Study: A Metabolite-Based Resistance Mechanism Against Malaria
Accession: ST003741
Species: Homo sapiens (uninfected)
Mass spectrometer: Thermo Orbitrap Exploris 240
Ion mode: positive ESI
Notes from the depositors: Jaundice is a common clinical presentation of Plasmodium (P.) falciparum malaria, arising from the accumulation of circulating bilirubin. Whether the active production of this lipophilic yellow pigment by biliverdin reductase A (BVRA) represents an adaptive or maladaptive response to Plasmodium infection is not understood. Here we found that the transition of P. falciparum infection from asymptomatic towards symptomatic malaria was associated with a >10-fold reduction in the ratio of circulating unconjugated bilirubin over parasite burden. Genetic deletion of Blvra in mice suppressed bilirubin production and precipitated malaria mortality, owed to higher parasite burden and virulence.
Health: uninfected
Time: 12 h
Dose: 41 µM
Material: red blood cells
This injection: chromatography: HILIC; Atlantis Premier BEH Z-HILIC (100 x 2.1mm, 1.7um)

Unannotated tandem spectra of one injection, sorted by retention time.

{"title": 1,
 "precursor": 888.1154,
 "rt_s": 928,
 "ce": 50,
 "moz": [110.0713, 129.1033, 135.1399, 125.9570, 98.0056, 132.9311, 332.2665],
 "int": [1.000, 0.266, 0.231, 0.203, 0.200, 0.179, 0.179]}

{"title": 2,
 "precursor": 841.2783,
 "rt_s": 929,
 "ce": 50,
 "moz": [654.3611, 767.4444, 553.3106, 820.4799, 655.3619, 400.1646, 467.1872, 768.4487, 441.1935, 538.2209, 749.4414, 637.3301, 524.2493, 772.9288, 546.2595, 828.4625, 772.4203, 750.4420],
 "int": [1.000, 0.950, 0.474, 0.437, 0.424, 0.369, 0.365, 0.363, 0.359, 0.359, 0.328, 0.326, 0.287, 0.271, 0.270, 0.249, 0.247, 0.247]}

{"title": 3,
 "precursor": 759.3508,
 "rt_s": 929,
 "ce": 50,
 "moz": [527.7946, 501.7315],
 "int": [1.000, 0.958]}

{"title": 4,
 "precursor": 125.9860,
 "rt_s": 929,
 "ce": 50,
 "moz": [108.0447, 84.9597, 77.9049],
 "int": [1.000, 0.488, 0.215]}

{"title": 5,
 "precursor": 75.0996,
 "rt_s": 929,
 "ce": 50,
 "moz": [75.0996],
 "int": [1.000]}

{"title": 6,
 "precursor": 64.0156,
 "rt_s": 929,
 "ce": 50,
 "moz": [41.4192, 58.9019, 40.9450],
 "int": [1.000, 0.966, 0.903]}

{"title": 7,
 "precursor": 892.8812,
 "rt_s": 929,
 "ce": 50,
 "moz": [654.3553, 768.4357, 890.1213, 442.2311],
 "int": [1.000, 0.758, 0.699, 0.573]}

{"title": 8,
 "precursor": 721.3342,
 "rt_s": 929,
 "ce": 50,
 "moz": [654.3593],
 "int": [1.000]}

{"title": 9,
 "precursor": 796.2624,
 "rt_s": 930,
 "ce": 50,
 "moz": [445.4922],
 "int": [1.000]}

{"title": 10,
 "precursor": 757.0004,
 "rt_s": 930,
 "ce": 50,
 "moz": [479.2782, 593.3329],
 "int": [1.000, 0.758]}

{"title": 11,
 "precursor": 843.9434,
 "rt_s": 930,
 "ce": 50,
 "moz": [654.3568, 767.4464, 837.7742, 820.4718, 804.4371],
 "int": [1.000, 0.809, 0.542, 0.501, 0.448]}

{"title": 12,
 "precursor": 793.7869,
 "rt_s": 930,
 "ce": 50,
 "moz": [103.0564, 110.0715, 182.0291, 136.0177],
 "int": [1.000, 0.959, 0.854, 0.810]}

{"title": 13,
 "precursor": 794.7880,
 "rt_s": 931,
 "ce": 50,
 "moz": [110.0710, 84.0806, 144.8952, 625.1981],
 "int": [1.000, 0.813, 0.700, 0.648]}

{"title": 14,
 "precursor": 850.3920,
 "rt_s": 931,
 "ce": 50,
 "moz": [772.4107, 642.1864, 752.5811, 817.1490, 563.1485, 558.2958, 479.1916, 652.7753, 760.9547, 803.1480, 413.0133, 622.7494, 584.1760, 483.9615],
 "int": [1.000, 0.898, 0.868, 0.838, 0.821, 0.732, 0.718, 0.688, 0.679, 0.668, 0.649, 0.649, 0.645, 0.605]}

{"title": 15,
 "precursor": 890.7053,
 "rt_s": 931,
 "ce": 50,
 "moz": [767.4406, 654.3576, 553.3112, 768.4451, 866.5060, 772.4268, 637.3344, 749.4418, 655.3623, 538.2275, 554.2864, 467.1882, 820.4814, 772.9204, 412.2212, 400.1611, 720.3832, 621.3521],
 "int": [1.000, 0.922, 0.484, 0.481, 0.422, 0.341, 0.333, 0.319, 0.271, 0.238, 0.237, 0.236, 0.232, 0.220, 0.217, 0.212, 0.210, 0.206]}

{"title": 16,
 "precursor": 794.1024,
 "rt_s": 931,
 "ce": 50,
 "moz": [5298.5830, 4969.2544, 994.7646, 1280.5895],
 "int": [1.000, 0.862, 0.765, 0.654]}

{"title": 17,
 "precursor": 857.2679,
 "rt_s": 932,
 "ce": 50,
 "moz": [835.9435],
 "int": [1.000]}

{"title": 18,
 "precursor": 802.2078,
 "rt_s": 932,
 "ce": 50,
 "moz": [579.6140],
 "int": [1.000]}

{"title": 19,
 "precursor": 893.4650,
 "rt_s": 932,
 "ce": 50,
 "moz": [654.3593, 767.4436, 773.4385, 553.3123, 866.5161, 889.1468],
 "int": [1.000, 0.625, 0.388, 0.383, 0.380, 0.354]}

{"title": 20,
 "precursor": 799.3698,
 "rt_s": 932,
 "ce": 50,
 "moz": [767.4508, 654.3565, 791.4024, 535.8170, 768.4437, 599.3215, 749.4470, 528.2426],
 "int": [1.000, 0.711, 0.647, 0.561, 0.534, 0.502, 0.490, 0.407]}

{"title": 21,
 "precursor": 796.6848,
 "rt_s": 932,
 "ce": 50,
 "moz": [767.4360, 654.3547, 693.3833, 466.2759, 553.3110, 772.4235, 554.2997, 497.2170, 546.2552],
 "int": [1.000, 0.961, 0.550, 0.455, 0.422, 0.408, 0.370, 0.349, 0.336]}

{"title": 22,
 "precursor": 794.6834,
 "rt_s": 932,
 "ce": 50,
 "moz": [110.0717, 86.0966, 388.8098, 176.2126, 256.3092],
 "int": [1.000, 0.861, 0.762, 0.700, 0.671]}

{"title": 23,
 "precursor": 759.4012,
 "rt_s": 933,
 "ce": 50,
 "moz": [654.3604, 756.3595, 510.3031, 674.1530],
 "int": [1.000, 0.655, 0.557, 0.510]}

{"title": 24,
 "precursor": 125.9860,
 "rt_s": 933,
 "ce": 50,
 "moz": [108.0445, 84.9597, 42.2010, 68.8378],
 "int": [1.000, 0.281, 0.232, 0.224]}

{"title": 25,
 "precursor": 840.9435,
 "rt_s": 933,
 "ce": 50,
 "moz": [654.3571, 767.4404, 553.3082, 772.4274, 637.3345, 768.4468, 655.3629, 467.1867, 820.4808, 524.2486, 807.4270, 833.4420, 749.4436, 828.4434, 497.2107, 538.2255, 441.1937, 668.3304],
 "int": [1.000, 0.866, 0.612, 0.399, 0.369, 0.367, 0.354, 0.353, 0.315, 0.314, 0.262, 0.252, 0.241, 0.231, 0.228, 0.227, 0.222, 0.214]}

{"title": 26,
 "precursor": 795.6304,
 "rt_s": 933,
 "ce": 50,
 "moz": [110.0713, 84.0807, 629.1830, 548.5097, 560.0366, 129.8438],
 "int": [1.000, 0.781, 0.595, 0.553, 0.533, 0.506]}

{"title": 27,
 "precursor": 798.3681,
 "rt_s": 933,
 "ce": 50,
 "moz": [2058.0647, 3900.9070],
 "int": [1.000, 0.997]}

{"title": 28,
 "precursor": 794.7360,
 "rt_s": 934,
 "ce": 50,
 "moz": [84.0806, 711.1806, 471.0376, 366.2274, 93.9787],
 "int": [1.000, 0.819, 0.805, 0.785, 0.622]}

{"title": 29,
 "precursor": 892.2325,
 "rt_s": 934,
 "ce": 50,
 "moz": [767.4346, 829.4194, 654.3569],
 "int": [1.000, 0.634, 0.594]}

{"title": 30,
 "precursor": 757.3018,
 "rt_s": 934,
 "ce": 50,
 "moz": [654.3588, 553.3131, 737.4131, 554.2880, 733.4006, 467.1941, 693.3940],
 "int": [1.000, 0.608, 0.450, 0.424, 0.389, 0.374, 0.352]}

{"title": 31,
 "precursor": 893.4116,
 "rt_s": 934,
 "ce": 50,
 "moz": [654.3527, 767.4412, 637.3365, 527.7979],
 "int": [1.000, 0.817, 0.458, 0.446]}

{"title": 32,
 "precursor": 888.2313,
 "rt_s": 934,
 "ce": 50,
 "moz": [110.0711, 120.0810, 129.1024, 215.6774, 175.4118],
 "int": [1.000, 0.438, 0.362, 0.185, 0.158]}

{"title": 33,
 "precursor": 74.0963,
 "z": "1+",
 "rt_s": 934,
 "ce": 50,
 "moz": [44.5632],
 "int": [1.000]}

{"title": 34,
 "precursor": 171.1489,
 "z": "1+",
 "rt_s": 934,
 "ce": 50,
 "moz": [46.0652, 72.0446, 89.0711, 55.0542, 171.1510],
 "int": [1.000, 0.857, 0.812, 0.808, 0.523]}

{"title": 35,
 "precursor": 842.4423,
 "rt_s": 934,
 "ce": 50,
 "moz": [702.6964],
 "int": [1.000]}

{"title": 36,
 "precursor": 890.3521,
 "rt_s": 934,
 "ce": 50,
 "moz": [767.4369, 654.3558, 749.4429, 553.3077, 866.5098, 400.1644, 655.3624, 524.2477, 772.4211, 467.1889, 538.2242, 637.3307, 768.4453, 536.2812, 693.3922, 772.9220, 636.8525, 466.2741],
 "int": [1.000, 0.869, 0.544, 0.495, 0.456, 0.377, 0.346, 0.317, 0.310, 0.302, 0.302, 0.285, 0.270, 0.265, 0.250, 0.238, 0.231, 0.221]}

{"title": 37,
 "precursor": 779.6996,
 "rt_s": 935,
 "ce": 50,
 "moz": [565.2427, 748.4828, 439.4912, 726.4056, 440.0103, 503.4462, 479.3936, 532.1373, 475.5229, 514.3996, 524.9908, 675.0796, 404.9415, 459.2737, 461.9013, 550.6129, 430.5630],
 "int": [1.000, 0.990, 0.943, 0.890, 0.878, 0.878, 0.875, 0.875, 0.862, 0.846, 0.846, 0.845, 0.839, 0.829, 0.824, 0.753, 0.728]}

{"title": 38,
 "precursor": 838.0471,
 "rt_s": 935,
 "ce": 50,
 "moz": [110.0715, 129.1020, 120.0817, 796.4965, 130.1064],
 "int": [1.000, 0.729, 0.613, 0.560, 0.513]}

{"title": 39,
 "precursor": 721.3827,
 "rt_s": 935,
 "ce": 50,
 "moz": [634.5298, 559.7686, 587.6163],
 "int": [1.000, 0.946, 0.941]}

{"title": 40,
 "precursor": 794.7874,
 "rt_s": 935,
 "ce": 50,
 "moz": [110.0716, 84.0808, 129.0520, 341.8423, 131.9814, 610.2864, 338.3570, 180.8385],
 "int": [1.000, 0.566, 0.342, 0.339, 0.324, 0.323, 0.310, 0.288]}

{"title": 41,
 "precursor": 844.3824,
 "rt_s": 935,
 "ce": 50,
 "moz": [811.4364, 654.3559, 700.3849],
 "int": [1.000, 0.964, 0.942]}

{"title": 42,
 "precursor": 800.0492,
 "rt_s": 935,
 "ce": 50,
 "moz": [600.2815, 796.6489, 431.2572, 654.3675],
 "int": [1.000, 0.987, 0.933, 0.925]}

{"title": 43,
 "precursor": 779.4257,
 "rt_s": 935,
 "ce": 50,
 "moz": [1023.9325, 2291.7820, 1127.4292],
 "int": [1.000, 0.971, 0.817]}

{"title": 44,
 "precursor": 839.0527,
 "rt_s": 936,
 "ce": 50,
 "moz": [110.0712, 120.0810, 129.1023, 156.7786],
 "int": [1.000, 0.382, 0.332, 0.132]}

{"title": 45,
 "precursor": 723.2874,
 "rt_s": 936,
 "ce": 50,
 "moz": [5697.8496, 1214.2949, 723.2511],
 "int": [1.000, 0.933, 0.921]}

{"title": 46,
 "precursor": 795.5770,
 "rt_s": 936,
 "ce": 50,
 "moz": [110.0712, 84.0807, 129.1025, 136.9418, 399.9036],
 "int": [1.000, 0.875, 0.608, 0.392, 0.348]}

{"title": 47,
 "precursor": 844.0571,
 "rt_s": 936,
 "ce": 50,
 "moz": [767.4514, 656.3616, 654.3596, 538.2229, 552.9474],
 "int": [1.000, 0.688, 0.666, 0.537, 0.528]}

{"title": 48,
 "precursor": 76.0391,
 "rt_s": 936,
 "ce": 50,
 "moz": [76.0397, 71.1477],
 "int": [1.000, 0.800]}

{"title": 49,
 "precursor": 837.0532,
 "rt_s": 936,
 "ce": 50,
 "moz": [110.0713, 120.0814, 129.1021, 110.9564],
 "int": [1.000, 0.506, 0.495, 0.352]}

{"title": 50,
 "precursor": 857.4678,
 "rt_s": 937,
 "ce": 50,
 "moz": [931.3937, 3948.5852, 1092.3391, 3164.7097],
 "int": [1.000, 0.964, 0.912, 0.897]}

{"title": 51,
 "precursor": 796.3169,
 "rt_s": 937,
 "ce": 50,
 "moz": [714.3823, 470.3620, 767.4440],
 "int": [1.000, 0.888, 0.855]}

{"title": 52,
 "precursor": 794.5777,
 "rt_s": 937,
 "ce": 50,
 "moz": [110.0712, 120.0807, 185.0316, 376.0146],
 "int": [1.000, 0.361, 0.281, 0.272]}

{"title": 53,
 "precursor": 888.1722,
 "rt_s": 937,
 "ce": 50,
 "moz": [1072.8414, 941.2463],
 "int": [1.000, 0.909]}

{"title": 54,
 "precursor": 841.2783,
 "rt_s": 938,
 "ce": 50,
 "moz": [767.4399, 654.3560, 768.4393, 553.3099, 467.1887, 772.4260, 655.3579, 538.2296, 820.4851, 772.9242, 636.8514, 497.2171, 749.4426, 524.2493, 637.3270, 656.8698, 813.4224, 582.2876],
 "int": [1.000, 0.926, 0.529, 0.410, 0.388, 0.370, 0.349, 0.330, 0.281, 0.258, 0.236, 0.233, 0.232, 0.230, 0.229, 0.226, 0.218, 0.204]}

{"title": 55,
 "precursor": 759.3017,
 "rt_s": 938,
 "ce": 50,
 "moz": [755.1209],
 "int": [1.000]}

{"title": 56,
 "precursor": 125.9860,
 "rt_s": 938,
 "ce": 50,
 "moz": [108.0446, 84.9598, 73.0996, 124.0878, 50.9264],
 "int": [1.000, 0.697, 0.319, 0.306, 0.279]}

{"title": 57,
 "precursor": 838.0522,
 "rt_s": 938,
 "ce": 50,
 "moz": [110.0717, 541.1778, 383.9870],
 "int": [1.000, 0.522, 0.483]}

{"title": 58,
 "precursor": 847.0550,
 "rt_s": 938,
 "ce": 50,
 "moz": [767.4373],
 "int": [1.000]}

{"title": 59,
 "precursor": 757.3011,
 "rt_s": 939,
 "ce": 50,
 "moz": [654.3508, 727.3956, 524.2483, 467.1837],
 "int": [1.000, 0.629, 0.565, 0.530]}

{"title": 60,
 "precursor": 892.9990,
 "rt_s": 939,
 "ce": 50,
 "moz": [767.4357, 654.3651, 524.2501, 553.3087, 772.4172, 554.2932],
 "int": [1.000, 0.801, 0.515, 0.498, 0.421, 0.407]}

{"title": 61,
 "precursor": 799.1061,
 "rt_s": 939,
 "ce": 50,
 "moz": [767.4373, 654.3614, 692.8853, 466.4384],
 "int": [1.000, 0.883, 0.620, 0.562]}

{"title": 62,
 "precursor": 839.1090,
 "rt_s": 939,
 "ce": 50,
 "moz": [110.0711, 129.1024, 120.0806, 228.4368],
 "int": [1.000, 0.520, 0.454, 0.198]}

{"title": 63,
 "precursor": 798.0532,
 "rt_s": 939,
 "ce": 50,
 "moz": [518.1369],
 "int": [1.000]}

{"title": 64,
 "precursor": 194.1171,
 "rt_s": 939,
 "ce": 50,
 "moz": [135.0439, 194.1177, 58.0651, 107.0495],
 "int": [1.000, 0.445, 0.257, 0.181]}

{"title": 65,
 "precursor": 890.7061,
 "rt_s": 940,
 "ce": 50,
 "moz": [767.4409, 654.3570, 866.5073, 772.4240, 553.3074, 655.3658, 768.4469, 637.3372, 749.4477, 467.1883, 820.4850, 772.9181, 621.3452, 554.2897, 538.2267, 726.3842, 693.3811, 867.5012],
 "int": [1.000, 0.951, 0.469, 0.406, 0.399, 0.373, 0.334, 0.314, 0.313, 0.252, 0.242, 0.234, 0.225, 0.224, 0.213, 0.204, 0.201, 0.198]}

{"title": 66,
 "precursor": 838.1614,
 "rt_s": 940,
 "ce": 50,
 "moz": [110.0715, 228.4409, 228.4160, 168.1705, 94.7064, 628.3563, 124.7103],
 "int": [1.000, 0.366, 0.342, 0.303, 0.293, 0.278, 0.270]}

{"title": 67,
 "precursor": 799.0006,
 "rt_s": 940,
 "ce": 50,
 "moz": [654.3576, 767.4409, 524.2603],
 "int": [1.000, 0.896, 0.539]}

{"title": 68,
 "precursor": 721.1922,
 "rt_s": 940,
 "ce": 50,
 "moz": [458.7205],
 "int": [1.000]}

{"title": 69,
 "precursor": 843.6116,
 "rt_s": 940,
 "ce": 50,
 "moz": [654.3559, 767.4396, 553.3095, 412.2185, 477.2613, 577.3290, 709.3556, 508.2961],
 "int": [1.000, 0.959, 0.747, 0.734, 0.703, 0.645, 0.604, 0.544]}

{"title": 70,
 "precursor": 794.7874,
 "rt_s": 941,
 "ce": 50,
 "moz": [110.0710, 95.8739, 153.0837, 83.9196],
 "int": [1.000, 0.673, 0.643, 0.632]}

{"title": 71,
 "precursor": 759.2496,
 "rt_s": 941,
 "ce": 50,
 "moz": [654.3615, 655.3665, 480.2682],
 "int": [1.000, 0.521, 0.460]}

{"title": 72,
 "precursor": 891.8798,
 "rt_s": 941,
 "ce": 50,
 "moz": [866.5057, 790.4442, 677.6361, 772.4211, 767.4422, 620.0089, 775.3862],
 "int": [1.000, 0.972, 0.891, 0.888, 0.830, 0.809, 0.787]}

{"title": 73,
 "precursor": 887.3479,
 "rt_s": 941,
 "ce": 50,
 "moz": [110.0713, 120.0812, 422.7709, 353.3049, 180.2244],
 "int": [1.000, 0.425, 0.185, 0.184, 0.159]}

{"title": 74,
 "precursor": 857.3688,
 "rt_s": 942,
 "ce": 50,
 "moz": [597.4995, 719.3071],
 "int": [1.000, 0.880]}
